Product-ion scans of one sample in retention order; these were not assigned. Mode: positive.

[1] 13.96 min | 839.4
intense, > 33 % at m/z 313.6 339.6 578.1 579.1.
moderate, 8–33 % at m/z 173.5 314.6 340.6 539.8 565.9 839.4.
faint, ≤ 8 % at m/z 95.2 97.2 109.2 121.2 135.3 173.5 191.2 239.5 247.5 265.5 293.5 465.7 466.7 497.8 540.8 566.9 642.1 643.1.

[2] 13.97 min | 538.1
intense, > 33 % at m/z 281.6 282.6 299.6 538.1.
moderate, 8–33 % at m/z 283.6.
faint, ≤ 8 % at m/z 300.6 537.9.

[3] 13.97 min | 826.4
intense, > 33 % at m/z 826.4.
moderate, 8–33 % at m/z 173.5 313.6 351.6 497.8.
faint, ≤ 8 % at m/z 91.8 91.8 91.9 91.9 132.8 155.1 155.4 163.4 169.1 173.5 189.8 212.1 289.8 350.0 351.5 361.9 449.7 498.8 569.9 570.9 741.3 807.9 809.6.

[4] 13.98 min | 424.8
intense, > 33 % at m/z 89.1 133.2 239.4.
moderate, 8–33 % at m/z 173.5 195.3 240.4 407.7.
faint, ≤ 8 % at m/z 71.2 85.2 90.2 134.2 151.2 173.5 177.3 214.8 216.2 340.5 343.5 424.6.

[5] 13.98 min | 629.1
intense, > 33 % at m/z 89.1 133.2 415.7 612.1 629.1.
moderate, 8–33 % at m/z 85.2 130.2 173.5 177.3 416.7 613.1.
faint, ≤ 8 % at m/z 87.1 117.2 131.2 134.2 221.4 283.5 285.6 327.5 329.6 371.6 415.7 629.0 629.1.

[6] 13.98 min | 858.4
intense, > 33 % at m/z 173.5 313.6 858.4.
moderate, 8–33 % at m/z 173.5 173.5 314.6 439.4 497.8 498.8 716.1 822.3 823.3.
faint, ≤ 8 % at m/z 105.6 106.8 109.2 109.3 109.9 113.2 115.9 116.3 119.9 125.4 130.4 170.1 194.9 281.1 602.9.

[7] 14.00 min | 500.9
intense, > 33 % at m/z 170.3 482.9 483.9.
moderate, 8–33 % at m/z 107.2 125.2 135.2 142.3 153.2 171.3 244.4 313.6.
faint, ≤ 8 % at m/z 97.2 124.2 152.3 188.3 189.3 227.4 314.6.

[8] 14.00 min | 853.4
intense, > 33 % at m/z 142.3 173.5 313.6 314.6 656.1 657.1.
moderate, 8–33 % at m/z 97.2 109.2 125.2 128.3 155.3 168.0 173.3 173.5 263.0 275.4 376.8 379.6 386.7 408.6 417.7 469.1 497.8 513.9 597.9 628.2 853.4.
faint, ≤ 8 % at m/z 207.4.

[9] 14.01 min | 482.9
intense, > 33 % at m/z 89.1 133.2 283.5.
moderate, 8–33 % at m/z 170.3 177.3 284.5 482.9.
faint, ≤ 8 % at m/z 107.2 125.2 134.2 142.3 152.3 195.3 239.4 311.6 465.8.

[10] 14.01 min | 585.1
intense, > 33 % at m/z 89.1 133.2 371.6 585.1.
moderate, 8–33 % at m/z 130.2 173.5 177.3 372.6 568.0 569.0.
faint, ≤ 8 % at m/z 85.2 87.1 90.2 117.2 134.2 221.4 283.5 285.6 311.6 517.9 518.9 535.9.

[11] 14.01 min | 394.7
intense, > 33 % at m/z 89.1 195.3.
moderate, 8–33 % at m/z 116.2 133.2 196.3 196.4.
faint, ≤ 8 % at m/z 86.2 95.2 107.2 111.2 113.2 130.2 151.2 173.5 177.3 279.5 377.7 394.8.

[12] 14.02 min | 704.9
intense, > 33 % at m/z 223.3 299.4 355.4 429.5.
moderate, 8–33 % at m/z 114.2 224.3 225.3 285.3 297.4 300.4 322.4 356.4 359.4 360.4 371.5 372.5 430.5.
faint, ≤ 8 % at m/z 91.1 167.2 173.5 173.5 190.3 264.4 341.4 373.5 382.4 445.6 511.0.

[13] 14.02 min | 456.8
intense, > 33 % at m/z 109.2 127.2 155.3 173.3 217.4 235.4.
moderate, 8–33 % at m/z 69.1 81.2 89.1 95.2 133.2 135.3 161.3 173.5 183.3 267.5.
faint, ≤ 8 % at m/z 97.0 101.9 116.1 118.1 210.1 230.1 287.1 358.0 369.0 385.3.

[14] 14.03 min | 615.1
intense, > 33 % at m/z 89.1 133.2 173.5 415.7 615.1.
moderate, 8–33 % at m/z 130.2 177.3 416.7.
faint, ≤ 8 % at m/z 84.1 87.1 109.2 134.2 221.4 249.5 264.1 299.5 311.6 327.5 364.5 364.7 371.6 382.9 532.5 542.0 580.0 598.0.

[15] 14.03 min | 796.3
intense, > 33 % at m/z 796.4.
moderate, 8–33 % at m/z 497.8.
faint, ≤ 8 % at m/z 88.5 88.5 88.6 88.6 113.1 119.9 173.5 173.5 178.9 186.8 201.0 243.3 313.6 355.4 498.8 539.9 540.9 707.5.

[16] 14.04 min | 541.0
intense, > 33 % at m/z 89.1 133.2 327.5 523.9.
moderate, 8–33 % at m/z 71.2 85.2 130.2 177.3 328.5 524.9 541.0.
faint, ≤ 8 % at m/z 90.2 134.2 173.5 221.4 239.4 283.5 285.6 329.6.

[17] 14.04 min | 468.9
intense, > 33 % at m/z 89.1 133.2 283.5.
moderate, 8–33 % at m/z 173.5 177.3 239.4 284.5 451.8.
faint, ≤ 8 % at m/z 69.1 81.2 85.2 87.1 134.2 151.3 195.3 468.9 468.9.

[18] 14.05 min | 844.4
intense, > 33 % at m/z 173.5 618.1 619.1 844.4.
moderate, 8–33 % at m/z 313.6 605.9 807.3 809.3.
faint, ≤ 8 % at m/z 91.6 92.5 95.3 99.9 109.5 121.0 129.4 135.0 144.4 147.9 157.9 158.9 203.1 215.2 271.7 307.6 379.7 392.1.

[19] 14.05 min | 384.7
intense, > 33 % at m/z 338.7.
moderate, 8–33 % at m/z 69.1 81.2 83.2 95.2 97.2 173.5 303.6 321.6 339.7.
faint, ≤ 8 % at m/z 93.2 109.2 114.2 123.2 135.3 149.3 173.5 322.6.

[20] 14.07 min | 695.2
intense, > 33 % at m/z 259.4 313.6 497.9.
moderate, 8–33 % at m/z 125.2 173.5 203.3 314.6 498.9.
faint, ≤ 8 % at m/z 83.2 95.2 97.2 114.1 127.2 143.2 152.9 153.2 189.3 209.8 226.9 227.4 260.4 329.5 347.5 390.0 413.1 497.8 664.1 695.1.

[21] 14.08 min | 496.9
intense, > 33 % at m/z 89.1 133.2 283.5 284.5 480.9.
moderate, 8–33 % at m/z 71.2 90.2 134.2 173.5 173.5 177.3 285.5 481.9.
faint, ≤ 8 % at m/z 85.2 130.2 165.1 169.3 178.3 239.4.

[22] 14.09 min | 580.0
intense, > 33 % at m/z 580.0.
moderate, 8–33 % at m/z 173.5 267.4.
faint, ≤ 8 % at m/z 75.5 96.9 125.2 126.1 148.0 150.2 167.1 167.3 167.4 188.8 227.1 268.4 282.6 292.0 295.6 307.4 313.6 313.6 323.5 323.7 324.6 341.7 468.6 494.4 580.2.

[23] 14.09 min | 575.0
intense, > 33 % at m/z 301.5 313.6 539.9.
moderate, 8–33 % at m/z 173.5 173.5 245.4 314.6 540.9.
faint, ≤ 8 % at m/z 74.0 74.9 81.2 95.2 109.2 121.2 135.3 139.2 163.3 169.0 227.4 248.2 283.5 294.2 302.5 465.7 477.5 574.9.

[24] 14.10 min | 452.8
intense, > 33 % at m/z 89.1 133.2 239.4 435.8.
moderate, 8–33 % at m/z 71.2 85.2 177.3 240.4 436.8.
faint, ≤ 8 % at m/z 73.1 90.2 130.2 134.2 151.2 173.5 195.3 285.6 329.6.

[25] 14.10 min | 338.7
intense, > 33 % at m/z 69.1 83.2 97.2 321.6 338.7.
moderate, 8–33 % at m/z 71.2 81.2 85.2 95.2 97.2 109.2 111.2 114.2 121.2 135.3 149.3 303.6.
faint, ≤ 8 % at m/z 78.9.

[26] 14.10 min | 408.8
intense, > 33 % at m/z 89.1 133.2 195.3 391.7.
moderate, 8–33 % at m/z 71.2 85.2 177.3 392.7.
faint, ≤ 8 % at m/z 90.2 97.2 107.2 130.2 134.2 151.2 173.5 196.3 285.6.

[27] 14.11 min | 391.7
intense, > 33 % at m/z 89.1 133.2 195.3.
moderate, 8–33 % at m/z 71.2 85.2 149.2 173.5 173.5 391.7.
faint, ≤ 8 % at m/z 83.2 87.1 107.2 130.2 151.2 158.7 171.4 177.3 196.3 284.8.

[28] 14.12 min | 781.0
intense, > 33 % at m/z 299.4 355.4 357.4 359.4 371.5 415.4 419.4.
moderate, 8–33 % at m/z 114.2 167.2 173.5 173.5 223.3 225.3 239.3 285.3 300.4 345.3 356.4 358.4 360.4 368.4 382.4 416.4 429.5 431.5 489.5 490.5 563.6.

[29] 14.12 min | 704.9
intense, > 33 % at m/z 223.3 355.4.
moderate, 8–33 % at m/z 91.1 173.5 225.3 281.3 285.3 299.4 356.4 359.4 371.5 429.5 430.5.
faint, ≤ 8 % at m/z 114.2 149.2 167.2 224.3 286.3 297.4 298.4 300.4 341.4 360.4 372.5 373.5 445.6 511.0 705.1.

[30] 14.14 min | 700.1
intense, > 33 % at m/z 700.1.
moderate, 8–33 % at m/z 497.8.
faint, ≤ 8 % at m/z 85.1 225.3 313.6 443.6 444.6 498.8 700.0 700.0 700.1.

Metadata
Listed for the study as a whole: Synechococcus, environmental samples
Mass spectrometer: Orbitrap ID-X
Method: Orbitrap ID-X, positive mode, MS2
Extract: PPL solid-phase extraction
Material: algal extract
Study: DOM Interlab-LCMS 2021 - lab13
